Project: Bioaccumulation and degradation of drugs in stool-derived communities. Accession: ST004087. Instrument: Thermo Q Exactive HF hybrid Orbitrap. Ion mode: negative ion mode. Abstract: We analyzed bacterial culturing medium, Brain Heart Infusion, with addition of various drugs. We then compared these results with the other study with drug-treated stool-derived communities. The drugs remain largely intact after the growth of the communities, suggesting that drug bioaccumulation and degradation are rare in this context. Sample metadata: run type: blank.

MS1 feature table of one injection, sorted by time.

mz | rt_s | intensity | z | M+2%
101.9329 | 20 | 2.1e5 | - | -
233.9300 | 20 | 2.0e5 | - | -
239.9030 | 20 | 1.9e5 | - | -
257.8567 | 20 | 1.7e5 | - | -
174.9257 | 20 | 1.6e5 | - | -
233.9357 | 20 | 1.6e5 | - | -
290.8539 | 20 | 1.6e5 | - | -
163.8968 | 20 | 1.4e5 | - | -
114.9333 | 20 | 1.4e5 | - | -
118.9234 | 20 | 1.4e5 | - | -
390.8707 | 20 | 1.4e5 | - | -
188.9409 | 20 | 1.4e5 | - | -
145.9229 | 20 | 1.3e5 | - | -
132.9227 | 20 | 1.3e5 | - | -
221.9027 | 20 | 1.2e5 | - | -
113.9254 | 20 | 1.1e5 | - | -
98.9383 | 20 | 1.1e5 | - | -
157.9305 | 20 | 1.1e5 | - | -
255.8224 | 20 | 1.1e5 | - | -
186.9335 | 20 | 1.0e5 | - | -
257.8194 | 20 | 1.0e5 | - | -
118.9261 | 20 | 8.8e4 | - | -
219.8452 | 20 | 8.5e4 | - | -
165.0745 | 20 | 8.3e4 | - | -
339.8386 | 20 | 8.3e4 | - | -
360.8812 | 20 | 7.2e4 | - | -
116.9041 | 20 | 6.7e4 | - | -
171.9311 | 20 | 6.6e4 | - | -
421.7973 | 20 | 6.1e4 | - | -
493.8195 | 20 | 5.6e4 | - | -
192.9325 | 20 | 5.5e4 | - | -
74.0238 | 20 | 4.6e4 | - | -
344.8648 | 20 | 4.6e4 | - | -
118.0402 | 20 | 4.3e4 | - | -
148.9421 | 20 | 3.5e4 | - | -
142.9434 | 20 | 3.0e4 | - | -
115.0029 | 20 | 2.9e4 | - | -
144.9426 | 21 | 2.4e5 | - | -
285.9087 | 21 | 1.7e5 | - | -
307.8562 | 21 | 1.2e5 | - | -
147.9383 | 21 | 8.3e4 | - | -
95.0242 | 21 | 7.3e4 | - | -
191.9279 | 21 | 7.0e4 | - | -
145.9300 | 21 | 6.4e4 | - | -
235.9085 | 21 | 6.3e4 | - | -
194.9051 | 21 | 6.2e4 | - | -
340.8545 | 21 | 5.9e4 | - | -
482.7897 | 21 | 5.8e4 | - | -
147.9263 | 21 | 5.6e4 | - | -
135.0099 | 21 | 5.6e4 | - | -
144.0448 | 21 | 5.4e4 | - | -
303.8616 | 21 | 5.0e4 | - | -
417.8549 | 21 | 4.8e4 | - | -
230.8818 | 21 | 4.4e4 | - | -
138.9061 | 21 | 4.3e4 | - | -
335.8619 | 21 | 4.3e4 | - | -
96.0082 | 21 | 4.2e4 | - | -
225.0614 | 21 | 3.8e4 | - | -
136.0397 | 21 | 3.6e4 | - | -
212.9157 | 21 | 3.5e4 | - | -
146.0243 | 21 | 3.4e4 | - | -
92.9191 | 21 | 3.2e4 | - | -
143.0707 | 21 | 3.1e4 | - | -
347.8722 | 21 | 2.9e4 | - | -
349.8676 | 21 | 2.4e5 | - | -
180.8991 | 21 | 2.3e5 | - | -
140.9854 | 21 | 2.1e5 | - | -
228.0699 | 21 | 1.8e5 | - | -
340.8360 | 21 | 1.6e5 | 1 | -
334.8638 | 21 | 9.8e4 | - | -
335.8913 | 21 | 9.7e4 | - | -
195.0296 | 21 | 9.1e4 | - | -
162.8384 | 21 | 7.6e4 | - | -
276.0179 | 21 | 7.4e4 | - | -
388.8417 | 21 | 7.3e4 | - | -
129.0298 | 21 | 7.1e4 | - | -
160.8414 | 21 | 6.9e4 | - | -
326.8302 | 21 | 6.9e4 | - | -
182.9880 | 21 | 6.0e4 | - | -
137.0349 | 21 | 5.9e4 | - | -
200.9978 | 21 | 5.5e4 | - | -
187.0182 | 21 | 5.4e4 | - | -
287.0131 | 21 | 4.9e4 | - | -
139.0141 | 21 | 4.5e4 | - | -
99.0079 | 21 | 4.5e4 | - | -
110.0239 | 21 | 4.4e4 | - | -
172.8674 | 21 | 4.1e4 | - | -
215.0511 | 21 | 4.1e4 | - | -
209.9265 | 21 | 4.0e4 | - | -
88.0031 | 21 | 3.9e4 | - | -
106.0402 | 21 | 3.8e4 | - | -
102.9327 | 21 | 3.5e4 | - | -
108.0446 | 21 | 2.6e4 | - | -
136.9091 | 22 | 1.3e5 | - | -
182.8961 | 22 | 8.2e4 | - | -
124.0396 | 22 | 6.6e4 | - | -
233.9706 | 22 | 5.9e4 | - | -
222.9997 | 22 | 5.7e4 | - | -
193.0088 | 22 | 5.4e4 | - | -
180.0661 | 22 | 5.0e4 | - | -
122.0240 | 22 | 4.5e4 | - | -
223.9084 | 22 | 4.2e4 | - | -
102.0188 | 22 | 4.0e4 | - | -
174.9556 | 22 | 3.9e4 | - | -
417.0376 | 22 | 3.8e4 | - | -
250.1450 | 22 | 2.7e5 | - | -
111.0192 | 22 | 2.0e5 | - | -
146.9867 | 22 | 7.5e4 | - | -
90.9867 | 22 | 7.3e4 | - | -
247.0003 | 22 | 6.7e4 | - | -
308.9984 | 22 | 6.6e4 | - | -
149.9938 | 22 | 6.6e4 | - | -
307.0024 | 22 | 6.5e4 | - | -
161.0450 | 22 | 6.2e4 | - | -
229.0092 | 22 | 5.8e4 | - | -
265.0108 | 22 | 5.6e4 | - | -
170.9869 | 22 | 5.3e4 | - | -
244.9856 | 22 | 5.1e4 | - | -
429.0369 | 22 | 4.7e4 | - | -
183.0819 | 22 | 4.4e4 | - | -
104.0246 | 22 | 3.8e4 | - | -
583.3868 | 22 | 1.8e5 | - | -
655.4226 | 22 | 6.7e4 | - | -
276.9920 | 22 | 6.1e4 | - | -
274.9961 | 22 | 5.4e4 | - | -
313.0320 | 22 | 5.0e4 | - | -
221.0240 | 22 | 4.6e4 | - | -
100.0032 | 22 | 4.4e4 | - | -
311.0152 | 22 | 4.4e4 | - | -
162.9981 | 22 | 4.1e4 | - | -
329.0059 | 22 | 3.8e4 | - | -
130.9918 | 23 | 1.7e5 | - | -
239.0598 | 23 | 1.1e5 | - | -
221.0040 | 23 | 7.8e4 | - | -
171.0068 | 23 | 6.3e4 | - | -
335.0142 | 23 | 6.0e4 | - | -
371.0155 | 23 | 5.5e4 | - | -
267.0092 | 23 | 5.1e4 | - | -
413.0256 | 23 | 4.7e4 | - | -
395.3169 | 23 | 2.0e5 | - | -
223.1338 | 23 | 1.2e5 | - | -
128.9588 | 23 | 9.0e4 | - | -
495.3704 | 23 | 7.3e4 | - | -
439.3798 | 24 | 1.9e5 | - | -
395.2443 | 24 | 1.4e5 | - | -
265.1482 | 24 | 1.3e5 | - | -
469.3539 | 24 | 1.3e5 | - | -
162.9818 | 24 | 1.0e5 | - | -
132.0294 | 24 | 9.3e4 | - | -
427.3072 | 24 | 2.4e5 | - | -
411.3123 | 24 | 2.2e5 | - | -
385.2965 | 24 | 2.0e5 | - | -
470.1977 | 24 | 1.9e5 | - | -
339.1452 | 24 | 1.9e5 | - | -
453.3954 | 24 | 1.8e5 | - | -
295.1915 | 24 | 1.5e5 | - | -
439.3431 | 24 | 1.5e5 | - | -
477.2346 | 25 | 2.7e5 | - | -
311.1505 | 25 | 2.6e5 | - | -
403.1614 | 25 | 2.6e5 | - | -
343.2494 | 25 | 2.6e5 | - | -
173.0814 | 25 | 2.5e5 | - | -
383.2442 | 25 | 2.5e5 | - | -
415.2343 | 25 | 2.4e5 | - | -
305.0233 | 25 | 2.4e5 | - | -
153.0551 | 25 | 2.4e5 | - | -
461.2399 | 25 | 2.3e5 | - | -
447.2243 | 25 | 2.3e5 | - | -
371.2077 | 25 | 2.3e5 | - | -
419.2291 | 25 | 2.3e5 | - | -
341.2700 | 25 | 2.2e5 | - | -
431.1929 | 25 | 2.2e5 | - | -
407.1930 | 25 | 2.2e5 | - | -
301.0931 | 25 | 2.0e5 | - | -
345.1194 | 25 | 2.0e5 | - | -
445.2084 | 25 | 2.0e5 | - | -
325.1662 | 25 | 2.0e5 | - | -
341.1242 | 25 | 2.0e5 | - | -
461.2033 | 25 | 2.0e5 | - | -
459.2244 | 25 | 2.0e5 | - | -
323.0137 | 25 | 1.9e5 | - | -
385.1872 | 25 | 1.9e5 | - | -
345.1922 | 25 | 1.9e5 | - | -
289.0933 | 25 | 1.9e5 | - | -
167.0708 | 25 | 1.9e5 | - | -
111.0076 | 25 | 1.9e5 | - | -
399.2393 | 25 | 1.9e5 | - | -
267.1240 | 25 | 1.9e5 | - | -
429.2131 | 25 | 1.8e5 | - | -
399.2031 | 25 | 1.8e5 | - | -
389.2186 | 25 | 1.8e5 | - | -
287.0325 | 25 | 1.8e5 | - | -
475.2187 | 25 | 1.7e5 | - | -
333.0183 | 25 | 1.7e5 | - | -
315.2178 | 25 | 1.7e5 | - | -
319.0388 | 25 | 1.7e5 | - | -
373.2238 | 25 | 1.7e5 | - | -
281.1395 | 25 | 1.7e5 | - | -
325.1296 | 25 | 1.7e5 | - | -
371.2443 | 25 | 1.6e5 | - | -
